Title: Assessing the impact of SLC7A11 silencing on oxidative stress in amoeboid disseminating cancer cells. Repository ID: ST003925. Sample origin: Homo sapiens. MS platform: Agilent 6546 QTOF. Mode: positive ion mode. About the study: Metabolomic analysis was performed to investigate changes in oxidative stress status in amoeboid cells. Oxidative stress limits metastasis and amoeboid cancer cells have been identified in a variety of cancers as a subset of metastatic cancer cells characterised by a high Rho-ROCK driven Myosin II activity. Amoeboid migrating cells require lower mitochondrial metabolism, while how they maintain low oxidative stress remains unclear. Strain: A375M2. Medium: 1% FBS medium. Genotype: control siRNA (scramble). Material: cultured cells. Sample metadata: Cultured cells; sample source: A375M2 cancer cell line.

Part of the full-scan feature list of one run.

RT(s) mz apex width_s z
1050 305.283 1.1e4 58 -
1050 191.142 8.2e3 9 1
1056 279.192 7.7e3 9 -
1060 257.114 1.5e5 7 1
1060 235.132 3.5e4 7 1
1061 318.314 1.0e4 5 -
1062 298.346 1.3e5 5 1
1065 645.296 8.3e3 50 -
1066 307.223 1.1e4 11 1
1068 539.208 6.7e4 6 1
1068 315.155 3.4e4 6 1
1068 310.234 1.7e4 7 1
1068 534.253 1.1e4 6 1
1068 623.314 9.7e3 58 -
1068 342.372 9.1e3 5 -
1068 257.124 7.9e3 4 -
1070 285.203 8.1e3 8 -
1071 299.160 9.9e3 89 -
1077 337.233 1.5e4 9 1
1079 273.109 8.0e3 5 -
1082 300.288 7.7e3 10 -
1083 249.182 8.9e3 7 -
1084 381.259 1.7e4 9 1
1086 268.299 1.1e4 5 -
1089 303.155 2.2e4 8 1
1092 332.330 1.8e6 5 1
1092 240.268 8.7e4 5 1
1092 283.262 1.1e4 6 1
1093 402.356 7.0e4 6 1
1093 303.061 9.8e3 8 -
1094 337.103 2.9e4 7 1
1095 167.070 2.8e4 7 -
1097 323.158 1.9e4 6 -
1101 205.158 7.7e3 10 -
1103 312.361 3.9e4 6 1
1103 372.364 1.8e4 51 1
1104 389.171 1.1e4 6 1
1106 428.372 1.5e4 6 1
1106 337.073 1.1e4 6 -
1107 284.330 4.9e4 7 1
1107 372.346 1.4e4 6 1
1109 282.278 1.7e4 28 -
1111 481.254 8.5e3 83 -
1113 326.377 1.5e6 5 1
1113 186.221 2.2e4 5 1
1115 430.242 2.0e4 66 -
1116 298.346 4.4e4 8 1
1118 167.033 3.4e4 54 -
1118 436.340 1.1e4 71 -
1118 819.514 1.1e4 51 -
1120 236.028 9.2e3 8 -
1121 209.153 1.8e4 6 -
1122 416.371 7.5e3 7 -
1124 149.023 2.6e5 61 1
1124 429.238 7.1e4 66 -
1124 431.239 8.1e3 71 -
1125 805.546 1.5e5 50 -
1125 415.271 1.3e5 61 -
1125 301.140 7.0e4 58 1
1126 803.540 1.0e6 47 -
1127 205.158 1.1e4 11 -
1127 807.554 8.1e3 47 -
1129 413.265 2.9e6 60 1
1129 414.310 3.3e4 23 -
1129 280.161 8.3e3 53 -
1130 416.274 1.7e4 62 -
1130 358.348 1.7e4 47 1
1130 222.148 1.3e4 7 -
1130 189.015 7.9e3 51 -
1131 806.550 3.7e4 47 -
1132 413.309 1.1e5 60 -
1132 324.361 5.9e4 13 1
1132 279.158 4.0e4 57 -
1132 803.596 3.7e4 15 1
1133 804.544 5.1e5 51 -
1134 121.028 2.3e4 61 1
1134 149.031 2.2e4 62 -
1136 391.283 1.6e5 58 1
1136 371.115 8.6e3 7 -
1137 347.181 2.3e4 7 1
1138 360.361 6.4e4 5 1
1138 226.950 1.1e4 82 -
1138 251.124 9.7e3 8 -
1139 475.322 1.2e4 11 1
1139 369.382 1.0e4 15 1
1142 944.666 2.8e4 41 1
1143 430.387 1.1e5 6 1
1143 431.296 3.6e4 8 1
1143 311.293 1.3e4 7 -
1143 556.454 9.4e3 7 1
1143 426.340 7.7e3 8 -
1144 313.233 1.1e4 9 1
1144 200.200 1.0e4 7 -
1145 387.270 7.3e4 7 1
1145 382.314 1.0e4 7 1
1146 927.668 7.2e4 37 -
1146 929.672 1.6e4 44 -
1146 321.262 9.5e3 6 -
1147 343.244 5.7e4 6 1
1147 299.218 3.1e4 7 1
1147 255.192 1.1e4 6 -
1148 388.359 1.2e4 47 -
1150 943.662 4.3e4 45 -
1150 928.671 4.0e4 38 -
1151 400.377 3.4e4 6 1
1151 312.361 3.4e4 7 1
1152 363.249 8.8e3 28 -
1154 353.192 1.4e4 17 1
1154 289.153 1.3e4 13 -
1156 181.158 1.0e4 8 -
1156 335.254 7.6e3 13 -
1160 327.155 1.5e4 11 1
1162 389.380 9.4e3 14 -
1163 321.239 1.7e4 48 -
1164 219.173 1.8e4 7 -
1165 570.383 1.6e4 18 -
1166 388.384 5.5e4 13 1
1169 235.168 1.8e5 7 1
1169 584.485 1.6e4 5 1
1170 386.380 6.9e5 32 1
1170 189.126 3.7e4 7 1
1170 389.380 9.8e3 17 -
1171 249.183 6.0e4 6 1
1172 352.244 1.0e5 7 1
1172 270.241 2.3e4 7 -
1173 537.441 6.1e4 19 -
1173 330.262 1.3e4 7 -
1173 567.346 7.6e3 8 -
1174 270.278 1.8e4 13 -
1174 318.239 1.2e4 16 -
1174 495.297 9.8e3 30 -
1177 235.131 8.2e4 7 1
1177 294.205 6.1e4 7 1
1177 124.086 3.4e4 24 -
1178 299.160 3.6e5 7 1
1178 221.116 2.7e5 7 1
1178 587.483 1.2e5 8 1
1178 161.095 8.6e4 8 1
1178 203.106 6.0e4 8 1
1178 277.178 4.5e4 8 1
1178 340.392 2.8e4 7 1
1178 315.134 2.7e4 8 1
1178 179.105 2.4e4 7 -
1178 175.111 1.7e4 6 -
1178 575.332 1.6e4 6 1
1178 322.237 1.2e4 18 -
1178 336.216 1.1e4 8 -
1178 559.450 9.8e3 9 -
1178 133.100 9.2e3 10 -
1178 105.069 9.2e3 12 -
1179 209.152 1.2e4 13 -
1179 651.275 8.8e3 6 -
1179 203.115 7.6e3 7 -
1182 460.412 9.7e3 9 -
1183 384.216 1.5e4 7 1
1184 534.447 8.2e3 9 -
1186 365.134 4.1e4 11 -
1186 367.189 9.9e3 6 -
1187 389.171 1.0e4 6 -
1187 408.306 8.7e3 12 -
1188 530.422 1.2e4 4 -
1188 421.218 1.0e4 6 -
1189 897.607 8.0e3 13 1
1190 489.206 1.2e4 4 -
1190 366.137 9.9e3 11 -
1191 281.221 1.9e4 6 -
1191 303.202 1.2e4 6 -
1193 480.402 3.6e4 5 1
1193 519.410 2.4e4 6 1
1194 679.268 1.4e4 6 -
1195 421.231 2.6e4 6 -
